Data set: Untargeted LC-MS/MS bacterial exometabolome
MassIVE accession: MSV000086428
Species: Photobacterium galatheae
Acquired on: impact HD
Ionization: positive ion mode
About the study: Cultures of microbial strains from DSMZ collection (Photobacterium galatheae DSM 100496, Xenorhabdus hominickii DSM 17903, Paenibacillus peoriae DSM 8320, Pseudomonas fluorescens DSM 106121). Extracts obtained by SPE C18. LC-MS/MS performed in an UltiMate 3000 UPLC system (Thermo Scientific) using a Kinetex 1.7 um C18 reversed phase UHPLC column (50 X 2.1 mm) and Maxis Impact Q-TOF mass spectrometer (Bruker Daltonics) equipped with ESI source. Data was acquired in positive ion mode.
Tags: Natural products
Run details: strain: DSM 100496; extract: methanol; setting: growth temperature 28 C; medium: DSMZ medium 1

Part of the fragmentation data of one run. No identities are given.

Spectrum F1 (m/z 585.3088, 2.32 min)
Ion m/z | RelativeIntensity
155.048 | 55
189.058 | 63
227.115 | 320
228.117 | 45
229.094 | 59
244.109 | 43
264.104 | 79
265.085 | 81
273.110 | 176
359.169 | 66
360.148 | 47
362.175 | 200
362.678 | 59
368.173 | 999
368.674 | 395
369.175 | 82
377.180 | 101
377.679 | 41
509.224 | 63
539.324 | 46
583.314 | 79

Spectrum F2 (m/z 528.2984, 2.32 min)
Ion m/z | RelativeIntensity
70.013 | 180
86.049 | 115
127.048 | 153
155.047 | 255
171.081 | 134
181.067 | 95
183.120 | 977
184.123 | 117
189.058 | 247
199.081 | 144
211.119 | 650
212.122 | 109
215.113 | 91
217.094 | 999
218.096 | 108
226.094 | 137
227.116 | 134
244.107 | 154
268.143 | 105
301.134 | 93
312.175 | 378
318.150 | 405

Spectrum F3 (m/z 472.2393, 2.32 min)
Ion m/z | RelativeIntensity
86.048 | 106
110.029 | 69
129.064 | 92
132.064 | 86
155.048 | 113
187.078 | 199
189.058 | 208
197.101 | 277
225.099 | 133
227.115 | 999
228.117 | 176
243.111 | 298
244.109 | 174
249.100 | 306
264.103 | 83
273.110 | 211
319.101 | 73
357.165 | 130
360.676 | 102
368.174 | 268
368.673 | 103
470.257 | 84

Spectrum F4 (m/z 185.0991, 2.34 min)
Ion m/z | RelativeIntensity
69.020 | 60
70.012 | 42
71.993 | 155
84.033 | 169
84.991 | 91
86.048 | 999
87.051 | 45
112.070 | 426
112.993 | 339
113.073 | 57
114.050 | 139
118.978 | 51
122.963 | 41
128.018 | 304
136.994 | 42
138.981 | 60
140.070 | 178
140.977 | 95
157.100 | 70
185.099 | 116

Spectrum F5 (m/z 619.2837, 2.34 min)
Ion m/z | RelativeIntensity
120.040 | 42
141.067 | 67
155.048 | 44
180.046 | 45
183.094 | 53
189.058 | 386
223.095 | 57
284.116 | 43
331.939 | 49
342.179 | 119
351.946 | 49
393.961 | 95
413.968 | 74
415.962 | 62
455.981 | 100
475.986 | 116
477.984 | 171
540.003 | 516
558.013 | 162
575.292 | 324
576.295 | 105
619.284 | 999

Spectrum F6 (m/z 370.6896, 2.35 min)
Ion m/z | RelativeIntensity
70.013 | 507
86.048 | 554
110.029 | 161
112.045 | 129
116.029 | 126
120.040 | 160
129.064 | 160
156.042 | 153
157.100 | 154
158.060 | 139
175.089 | 999
181.066 | 151
185.099 | 992
186.101 | 119
199.080 | 964
201.084 | 119
227.079 | 530
269.105 | 139
304.143 | 128
314.144 | 320
327.128 | 128
329.113 | 185

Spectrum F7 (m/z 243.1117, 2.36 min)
Ion m/z | RelativeIntensity
70.013 | 69
83.997 | 999
84.033 | 135
86.048 | 729
98.930 | 386
110.029 | 116
112.042 | 72
116.946 | 257
120.041 | 101
125.031 | 152
129.064 | 79
130.027 | 63
134.962 | 95
143.043 | 62
144.064 | 136
152.072 | 64
152.971 | 85
153.105 | 86
169.103 | 78
181.067 | 436
185.075 | 85
197.101 | 205

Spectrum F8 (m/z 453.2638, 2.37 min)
Ion m/z | RelativeIntensity
86.049 | 45
153.105 | 61
181.104 | 142
227.115 | 999
228.118 | 126

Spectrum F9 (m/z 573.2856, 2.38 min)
Ion m/z | RelativeIntensity
86.012 | 166
86.048 | 139
143.046 | 145
155.048 | 221
171.045 | 287
189.058 | 221
201.096 | 253
213.099 | 169
227.115 | 421
229.095 | 198
286.085 | 638
286.120 | 200
317.166 | 162
371.182 | 300
385.162 | 214
399.179 | 415
474.212 | 967
475.217 | 256
570.305 | 239
571.247 | 999
571.310 | 120
573.287 | 448

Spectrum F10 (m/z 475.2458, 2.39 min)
Ion m/z | RelativeIntensity
86.049 | 53
127.048 | 70
155.048 | 96
181.103 | 63
187.079 | 110
201.097 | 70
227.115 | 382
228.119 | 62
244.108 | 59
249.100 | 999
250.103 | 135
283.077 | 41
301.090 | 182
319.103 | 124

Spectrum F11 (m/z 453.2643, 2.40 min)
Ion m/z | RelativeIntensity
86.049 | 48
153.104 | 72
181.104 | 153
209.103 | 40
227.115 | 999
228.118 | 134

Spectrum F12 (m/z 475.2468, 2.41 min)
Ion m/z | RelativeIntensity
70.012 | 46
86.048 | 66
110.028 | 56
127.048 | 85
129.064 | 48
155.047 | 87
156.043 | 78
173.062 | 81
181.104 | 59
187.078 | 114
201.096 | 81
227.115 | 386
228.118 | 63
244.107 | 42
249.100 | 999
250.104 | 145
264.104 | 42
283.079 | 71
301.091 | 222
302.094 | 42
319.103 | 157

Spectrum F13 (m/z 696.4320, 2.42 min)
Ion m/z | RelativeIntensity
155.047 | 44
189.058 | 53
226.096 | 40
227.115 | 999
228.118 | 133
229.131 | 45
249.100 | 118

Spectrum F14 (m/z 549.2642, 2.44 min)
Ion m/z | RelativeIntensity
70.013 | 179
115.045 | 438
127.048 | 532
132.028 | 105
155.048 | 999
181.067 | 593
183.119 | 74
198.096 | 329
209.066 | 816
210.069 | 91
226.095 | 841
227.094 | 113
229.095 | 971
250.134 | 113
286.122 | 374
306.129 | 135
323.157 | 178
324.142 | 202
325.172 | 138
341.169 | 234
406.199 | 84
422.232 | 88

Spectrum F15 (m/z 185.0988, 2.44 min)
Ion m/z | RelativeIntensity
69.018 | 93
71.993 | 632
83.995 | 56
84.031 | 81
84.995 | 102
86.048 | 999
98.014 | 55
112.070 | 605
112.993 | 355
114.050 | 839
120.969 | 84
122.055 | 79
127.961 | 65
128.020 | 255
138.978 | 91
139.083 | 57
140.070 | 683
151.967 | 56
157.100 | 110
168.994 | 60
185.101 | 192

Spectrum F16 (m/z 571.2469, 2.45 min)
Ion m/z | RelativeIntensity
86.049 | 48
127.048 | 73
129.064 | 55
155.048 | 124
171.046 | 55
181.069 | 34
189.059 | 39
209.066 | 36
226.094 | 57
229.094 | 43
244.106 | 40
245.091 | 91
248.138 | 49
343.105 | 36
346.124 | 40
428.183 | 72
456.182 | 37
474.191 | 252
475.192 | 53
525.311 | 38
569.300 | 95
571.247 | 999

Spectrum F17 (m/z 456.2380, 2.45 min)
Ion m/z | RelativeIntensity
70.013 | 107
86.012 | 83
86.049 | 68
120.040 | 48
127.048 | 385
129.064 | 66
153.105 | 77
155.048 | 287
156.047 | 45
171.044 | 56
173.061 | 53
181.067 | 999
181.103 | 137
182.071 | 102
183.083 | 98
187.079 | 243
211.082 | 43
227.115 | 806
228.118 | 146
229.076 | 275
244.108 | 97
302.155 | 102

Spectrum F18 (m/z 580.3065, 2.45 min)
Ion m/z | RelativeIntensity
70.013 | 177
86.049 | 172
110.028 | 153
127.048 | 554
129.063 | 158
132.028 | 178
155.048 | 999
156.045 | 392
173.061 | 485
189.058 | 212
212.077 | 117
245.090 | 261
257.102 | 156
270.125 | 869
271.128 | 127
311.156 | 122
318.116 | 130
327.151 | 327
380.217 | 123
408.217 | 175
577.281 | 123
580.308 | 536

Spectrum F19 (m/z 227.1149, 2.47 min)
Ion m/z | RelativeIntensity
67.997 | 72
70.013 | 62
86.013 | 81
86.049 | 100
114.014 | 51
124.073 | 66
125.031 | 499
153.069 | 119
153.104 | 140
181.067 | 999
181.103 | 68
183.062 | 140
227.115 | 46

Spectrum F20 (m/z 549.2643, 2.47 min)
Ion m/z | RelativeIntensity
70.013 | 102
115.045 | 109
127.048 | 525
132.027 | 107
155.048 | 999
181.068 | 132
183.120 | 71
198.097 | 71
209.066 | 179
212.077 | 54
226.094 | 178
229.094 | 934
230.098 | 43
240.148 | 59
250.134 | 103
268.146 | 67
286.122 | 334
324.141 | 47
325.172 | 136
341.169 | 48
394.235 | 70
422.232 | 71

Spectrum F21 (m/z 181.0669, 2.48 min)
Ion m/z | RelativeIntensity
70.014 | 182
83.996 | 208
96.962 | 45
98.016 | 95
98.929 | 102
111.013 | 47
116.942 | 59
125.032 | 999
126.037 | 62
128.954 | 52
134.959 | 66
139.965 | 80
140.989 | 46
146.965 | 77
153.069 | 77
166.984 | 51
175.995 | 125
176.029 | 56
181.068 | 946

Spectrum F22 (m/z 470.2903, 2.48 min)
Ion m/z | RelativeIntensity
84.033 | 121
86.049 | 297
127.047 | 83
129.064 | 339
130.048 | 220
132.064 | 181
147.078 | 342
153.105 | 92
155.048 | 137
181.068 | 411
181.103 | 217
183.082 | 103
197.101 | 448
227.115 | 999
228.119 | 150
229.078 | 137
229.131 | 87
243.112 | 255
244.111 | 80
244.143 | 111
246.158 | 86
470.292 | 334

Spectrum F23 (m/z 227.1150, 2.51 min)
Ion m/z | RelativeIntensity
70.013 | 44
86.012 | 49
115.013 | 71
125.031 | 393
142.028 | 54
153.068 | 92
181.068 | 661
183.062 | 999
184.066 | 57

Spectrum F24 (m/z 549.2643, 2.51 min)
Ion m/z | RelativeIntensity
70.013 | 122
115.045 | 97
127.048 | 573
132.027 | 123
155.048 | 999
181.067 | 149
183.119 | 73
198.097 | 74
209.066 | 175
212.077 | 58
226.094 | 176
229.095 | 947
230.096 | 48
240.149 | 55
250.134 | 111
268.145 | 67
286.122 | 359
324.142 | 49
325.172 | 122
341.168 | 44
394.235 | 66
422.232 | 82

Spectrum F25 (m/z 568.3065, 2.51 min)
Ion m/z | RelativeIntensity
70.013 | 199
127.048 | 520
129.064 | 138
155.048 | 999
156.047 | 125
169.065 | 115
171.045 | 173
173.061 | 149
189.058 | 119
226.095 | 237
244.107 | 586
244.144 | 273
245.093 | 205
268.147 | 104
286.123 | 175
301.134 | 373
325.173 | 130
341.205 | 300
342.206 | 102
527.327 | 140
565.333 | 160
568.307 | 312

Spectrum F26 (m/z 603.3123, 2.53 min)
Ion m/z | RelativeIntensity
70.013 | 41
136.038 | 89
147.041 | 142
169.102 | 119
197.101 | 205
227.079 | 48
233.105 | 56
244.107 | 999
245.110 | 128
261.103 | 76
360.178 | 45
407.183 | 91
504.242 | 58
603.312 | 224

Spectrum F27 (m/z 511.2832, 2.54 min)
Ion m/z | RelativeIntensity
70.013 | 104
127.048 | 543
128.050 | 47
155.048 | 999
156.050 | 95
183.120 | 82
187.079 | 413
188.082 | 54
212.078 | 64
240.149 | 92
244.107 | 336
245.108 | 41
250.133 | 103
268.146 | 91
325.172 | 134
470.304 | 47
511.284 | 161

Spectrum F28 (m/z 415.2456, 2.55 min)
Ion m/z | RelativeIntensity
70.013 | 243
72.030 | 256
84.033 | 114
86.049 | 681
110.029 | 115
116.030 | 999
120.039 | 141
129.064 | 253
136.039 | 123
155.047 | 113
159.057 | 155
159.079 | 335
170.030 | 114
173.097 | 405
183.084 | 615
201.096 | 568
215.113 | 141
282.163 | 195
317.066 | 134
333.039 | 337
335.079 | 425
375.054 | 124

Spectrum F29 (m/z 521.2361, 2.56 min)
Ion m/z | RelativeIntensity
86.013 | 53
120.041 | 234
129.064 | 54
155.048 | 55
187.094 | 58
215.092 | 177
233.105 | 48
244.109 | 45
261.103 | 999
262.107 | 173

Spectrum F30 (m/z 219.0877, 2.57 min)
Ion m/z | RelativeIntensity
91.008 | 74
98.930 | 57
103.010 | 185
112.993 | 109
120.040 | 999
121.044 | 64
128.020 | 148
129.031 | 46
146.061 | 217

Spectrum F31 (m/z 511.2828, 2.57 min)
Ion m/z | RelativeIntensity
70.013 | 128
86.048 | 100
110.029 | 101
120.040 | 128
127.048 | 566
155.047 | 999
156.046 | 145
169.102 | 96
171.045 | 74
175.088 | 81
183.083 | 84
183.120 | 119
187.079 | 445
197.101 | 93
226.095 | 77
240.148 | 101
244.107 | 401
245.095 | 83
268.146 | 76
325.174 | 103
470.303 | 152
511.284 | 132

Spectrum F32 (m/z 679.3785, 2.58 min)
Ion m/z | RelativeIntensity
183.120 | 48
211.118 | 57
226.094 | 88
244.107 | 375
245.110 | 42
321.177 | 45
339.189 | 63
341.169 | 999
342.172 | 193
436.248 | 72
451.224 | 42
679.380 | 402

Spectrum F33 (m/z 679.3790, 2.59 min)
Ion m/z | RelativeIntensity
101.027 | 41
147.041 | 40
183.120 | 46
211.118 | 57
226.094 | 95
244.107 | 384
245.109 | 48
321.177 | 52
339.189 | 55
341.168 | 999
342.171 | 201
436.248 | 75
679.379 | 345

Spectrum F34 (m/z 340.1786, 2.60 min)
Ion m/z | RelativeIntensity
70.013 | 510
83.996 | 243
84.032 | 194
86.049 | 292
101.027 | 265
115.045 | 314
120.040 | 387
129.065 | 151
130.012 | 327
147.041 | 334
183.119 | 324
195.084 | 208
198.095 | 265
211.118 | 384
226.095 | 944
227.080 | 424
244.106 | 451
261.104 | 999
276.150 | 155
321.178 | 278
323.159 | 158
324.142 | 199

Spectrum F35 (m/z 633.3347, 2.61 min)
Ion m/z | RelativeIntensity
70.013 | 154
86.048 | 88
110.029 | 227
120.040 | 110
129.065 | 169
132.028 | 315
155.049 | 160
156.043 | 999
183.120 | 252
189.058 | 98
244.108 | 219
255.124 | 391
256.126 | 87
261.103 | 234
266.094 | 483
333.039 | 307
351.189 | 924
352.194 | 201
375.053 | 327
379.188 | 277
631.322 | 132
633.336 | 889

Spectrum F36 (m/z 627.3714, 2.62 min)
Ion m/z | RelativeIntensity
70.013 | 103
86.048 | 88
169.102 | 322
183.120 | 280
197.101 | 673
199.080 | 140
211.118 | 396
217.093 | 999
218.096 | 116
292.184 | 114
294.164 | 223
310.197 | 271
312.176 | 748
313.179 | 132
318.151 | 572
319.154 | 98
383.254 | 148
393.241 | 189
411.251 | 928
412.255 | 235
528.299 | 223
627.372 | 767

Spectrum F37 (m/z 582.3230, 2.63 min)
Ion m/z | RelativeIntensity
70.013 | 99
120.041 | 104
127.048 | 459
129.063 | 84
155.048 | 999
156.048 | 115
169.102 | 248
197.101 | 165
226.095 | 140
226.132 | 204
236.117 | 98
254.129 | 380
261.103 | 94
272.142 | 464
273.144 | 85
311.155 | 158
329.168 | 405
330.172 | 76
472.234 | 122
479.293 | 95
507.289 | 106
582.324 | 410

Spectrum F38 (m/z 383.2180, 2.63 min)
Ion m/z | RelativeIntensity
70.013 | 122
86.048 | 51
110.029 | 46
116.030 | 110
127.048 | 941
128.051 | 52
129.064 | 47
155.048 | 999
156.049 | 84
183.119 | 42
240.148 | 53

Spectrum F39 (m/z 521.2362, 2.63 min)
Ion m/z | RelativeIntensity
86.012 | 40
120.041 | 130
261.103 | 999
262.106 | 173

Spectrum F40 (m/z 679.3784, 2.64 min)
Ion m/z | RelativeIntensity
132.027 | 134
155.047 | 171
183.119 | 128
185.062 | 141
211.120 | 125
226.094 | 166
229.094 | 339
244.108 | 227
245.092 | 416
261.103 | 85
282.126 | 131
286.123 | 108
339.189 | 109
341.168 | 500
342.153 | 999
343.156 | 197
367.222 | 156
395.219 | 105
436.248 | 98
452.245 | 89
677.317 | 89
679.376 | 154

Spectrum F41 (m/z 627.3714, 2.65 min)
Ion m/z | RelativeIntensity
70.013 | 136
86.049 | 122
169.102 | 350
183.119 | 302
197.101 | 699
199.080 | 148
211.118 | 433
217.093 | 999
218.096 | 119
292.183 | 137
294.164 | 242
310.197 | 286
312.176 | 750
313.179 | 175
318.150 | 555
319.153 | 105
383.256 | 145
393.241 | 157
411.251 | 926
412.254 | 238
528.299 | 216
627.371 | 719

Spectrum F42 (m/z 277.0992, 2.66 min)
Ion m/z | RelativeIntensity
70.013 | 104
83.996 | 179
86.048 | 62
103.011 | 66
107.006 | 97
120.041 | 999
121.044 | 89
130.012 | 77
136.039 | 164
166.055 | 124
169.102 | 45
183.120 | 87
211.119 | 72

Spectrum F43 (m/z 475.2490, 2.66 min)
Ion m/z | RelativeIntensity
70.013 | 197
86.048 | 67
110.028 | 67
116.029 | 299
120.040 | 113
129.064 | 79
136.038 | 659
143.082 | 64
169.102 | 488
197.101 | 622
198.105 | 82
221.078 | 132
233.105 | 999
234.108 | 203
249.077 | 242
261.103 | 597
262.106 | 138
279.115 | 379
280.116 | 84
360.181 | 170
376.174 | 213
475.252 | 127

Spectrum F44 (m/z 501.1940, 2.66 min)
Ion m/z | RelativeIntensity
70.013 | 136
84.032 | 104
86.048 | 209
110.029 | 102
120.041 | 756
127.048 | 178
129.064 | 169
132.027 | 100
136.039 | 999
147.078 | 102
155.047 | 277
169.103 | 132
173.062 | 128
197.103 | 150
223.083 | 124
235.085 | 694
236.087 | 99
244.143 | 118
261.105 | 98
263.083 | 178
263.121 | 140
279.080 | 320

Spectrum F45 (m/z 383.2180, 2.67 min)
Ion m/z | RelativeIntensity
70.013 | 206
84.032 | 97
86.048 | 130
110.029 | 179
116.029 | 154
120.041 | 197
127.048 | 872
128.050 | 88
129.062 | 123
130.027 | 66
136.039 | 80
155.047 | 999
156.048 | 88
173.062 | 63
175.088 | 72
183.084 | 80
183.118 | 100
211.119 | 77
229.132 | 61
240.148 | 69
261.104 | 78
343.091 | 57

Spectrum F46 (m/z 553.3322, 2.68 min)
Ion m/z | RelativeIntensity
70.013 | 64
147.041 | 196
169.102 | 43
183.120 | 165
211.118 | 276
213.097 | 58
227.079 | 63
244.107 | 999
245.110 | 125
310.197 | 44
553.332 | 105

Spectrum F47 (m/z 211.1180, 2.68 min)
Ion m/z | RelativeIntensity
70.013 | 271
86.049 | 233
98.015 | 186
111.985 | 42
114.050 | 155
126.040 | 48
127.047 | 45
137.034 | 43
138.091 | 348
153.032 | 124
154.040 | 999
155.045 | 106
155.120 | 170
183.119 | 287
194.090 | 53
211.118 | 481

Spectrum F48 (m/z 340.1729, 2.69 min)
Ion m/z | RelativeIntensity
70.013 | 432
83.996 | 232
84.032 | 135
86.048 | 161
110.028 | 157
115.045 | 47
120.041 | 208
129.065 | 142
132.064 | 70
136.037 | 42
156.041 | 49
170.033 | 67
171.045 | 51
175.090 | 44
181.067 | 999
182.071 | 57
209.065 | 213
211.118 | 54
226.100 | 44
229.129 | 103
261.103 | 42

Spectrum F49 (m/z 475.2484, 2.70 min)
Ion m/z | RelativeIntensity
70.013 | 464
84.032 | 193
86.049 | 345
110.029 | 452
116.029 | 406
120.040 | 422
127.047 | 289
129.064 | 258
136.038 | 680
143.082 | 198
155.047 | 371
169.103 | 609
181.069 | 226
197.101 | 756
201.096 | 210
211.119 | 289
221.079 | 545
233.105 | 999
249.077 | 908
261.103 | 691
262.106 | 228
279.115 | 349

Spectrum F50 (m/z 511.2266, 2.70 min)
Ion m/z | RelativeIntensity
70.013 | 179
86.049 | 138
110.029 | 402
120.041 | 310
127.048 | 306
129.064 | 117
136.038 | 243
155.048 | 449
156.043 | 999
169.102 | 223
183.119 | 131
187.080 | 166
189.058 | 107
197.101 | 260
203.077 | 117
211.118 | 195
231.089 | 123
235.095 | 359
244.109 | 113
253.109 | 581
254.112 | 114
511.228 | 452

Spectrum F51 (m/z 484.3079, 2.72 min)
Ion m/z | RelativeIntensity
84.032 | 233
86.049 | 826
120.040 | 258
129.026 | 103
129.064 | 522
130.048 | 525
136.039 | 92
147.078 | 989
155.048 | 120
166.055 | 138
169.103 | 84
173.061 | 92
183.120 | 128
187.080 | 87
197.101 | 644
198.103 | 103
211.118 | 559
231.089 | 94
244.107 | 82
260.177 | 325
272.141 | 81
484.308 | 999

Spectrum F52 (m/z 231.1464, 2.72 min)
Ion m/z | RelativeIntensity
70.015 | 52
72.029 | 999
73.034 | 117
84.030 | 52
86.050 | 371
87.053 | 47
91.007 | 65
118.020 | 51
130.026 | 113
132.006 | 80
132.064 | 110
134.019 | 43
139.050 | 42
150.936 | 49
156.042 | 50
158.025 | 85
175.058 | 61
181.070 | 57
182.054 | 46
183.063 | 43
203.049 | 43
214.997 | 47

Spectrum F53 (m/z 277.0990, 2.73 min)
Ion m/z | RelativeIntensity
70.013 | 156
83.995 | 195
84.032 | 219
86.050 | 81
91.007 | 63
98.931 | 169
103.011 | 142
107.005 | 86
110.030 | 85
116.945 | 195
120.040 | 999
121.042 | 136
129.063 | 166
130.026 | 140
134.960 | 96
136.039 | 146
152.974 | 90
156.044 | 68
157.980 | 83
158.028 | 75
166.055 | 65
183.117 | 98

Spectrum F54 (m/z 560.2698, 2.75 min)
Ion m/z | RelativeIntensity
70.013 | 89
86.049 | 42
120.041 | 171
141.066 | 261
155.049 | 46
169.065 | 402
217.108 | 89
245.091 | 999
246.095 | 113
298.136 | 41
316.151 | 66
392.172 | 92
514.332 | 69
558.321 | 42
560.272 | 107

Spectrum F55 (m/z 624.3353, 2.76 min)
Ion m/z | RelativeIntensity
477.983 | 44
540.003 | 109
580.344 | 45
622.030 | 999

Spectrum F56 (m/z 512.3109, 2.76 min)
Ion m/z | RelativeIntensity
70.013 | 150
86.049 | 217
110.029 | 90
127.047 | 164
153.068 | 112
155.048 | 384
169.102 | 303
171.045 | 206
173.061 | 125
175.088 | 146
183.120 | 106
197.101 | 367
211.118 | 118
213.097 | 95
229.131 | 999
230.135 | 126
270.124 | 102
272.142 | 102
286.159 | 276
399.214 | 497
400.219 | 121
512.314 | 594

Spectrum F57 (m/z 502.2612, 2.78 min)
Ion m/z | RelativeIntensity
70.013 | 103
84.033 | 161
86.048 | 137
116.030 | 462
120.041 | 548
129.064 | 999
130.067 | 90
155.048 | 170
155.084 | 100
211.119 | 136
222.099 | 307
229.131 | 145
240.112 | 870
241.114 | 125
263.119 | 388
304.149 | 174
359.195 | 314
369.181 | 378
370.181 | 114
387.192 | 776
388.196 | 176
502.263 | 170

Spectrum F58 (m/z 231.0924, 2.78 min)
Ion m/z | RelativeIntensity
70.013 | 75
72.029 | 122
72.987 | 53
82.018 | 104
83.001 | 67
83.997 | 78
84.032 | 58
84.993 | 65
99.049 | 66
101.028 | 108
110.055 | 52
127.047 | 366
130.027 | 96
138.053 | 170
144.013 | 43
155.028 | 62
155.084 | 297
159.060 | 74
183.084 | 999
184.086 | 111
185.040 | 47
186.027 | 65

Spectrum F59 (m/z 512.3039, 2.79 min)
Ion m/z | RelativeIntensity
70.014 | 173
86.013 | 101
86.049 | 125
127.048 | 146
136.039 | 103
143.046 | 73
155.048 | 306
169.102 | 205
171.045 | 192
173.060 | 78
183.120 | 123
197.101 | 178
211.119 | 160
213.097 | 76
227.116 | 81
229.131 | 999
230.134 | 137
270.127 | 80
286.158 | 233
399.215 | 501
400.217 | 99
512.307 | 296

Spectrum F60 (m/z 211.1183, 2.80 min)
Ion m/z | RelativeIntensity
70.013 | 621
71.017 | 37
71.993 | 133
86.049 | 86
98.015 | 500
110.018 | 56
114.050 | 416
125.032 | 42
127.048 | 81
137.033 | 35
138.091 | 671
139.094 | 58
153.032 | 75
154.040 | 590
155.043 | 42
155.121 | 102
166.091 | 52
167.123 | 40
183.120 | 308
194.090 | 65
209.103 | 53
211.118 | 999

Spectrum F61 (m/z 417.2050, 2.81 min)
Ion m/z | RelativeIntensity
70.013 | 130
116.030 | 129
120.041 | 180
127.048 | 975
128.051 | 70
155.048 | 999
156.051 | 86
211.118 | 241
217.108 | 65
263.119 | 48
274.136 | 44
302.134 | 68

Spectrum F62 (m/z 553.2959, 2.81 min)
Ion m/z | RelativeIntensity
70.013 | 62
86.049 | 69
133.023 | 61
183.083 | 41
213.062 | 132
230.090 | 999
231.093 | 114

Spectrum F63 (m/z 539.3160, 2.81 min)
Ion m/z | RelativeIntensity
70.013 | 122
86.049 | 72
120.041 | 57
127.048 | 628
128.051 | 56
136.038 | 83
155.048 | 999
156.050 | 120
183.119 | 160
211.117 | 89
212.076 | 87
215.113 | 574
216.116 | 90
240.147 | 79
250.134 | 98
254.129 | 56
268.146 | 85
272.142 | 467
273.144 | 65
325.173 | 136
427.246 | 96
539.316 | 216
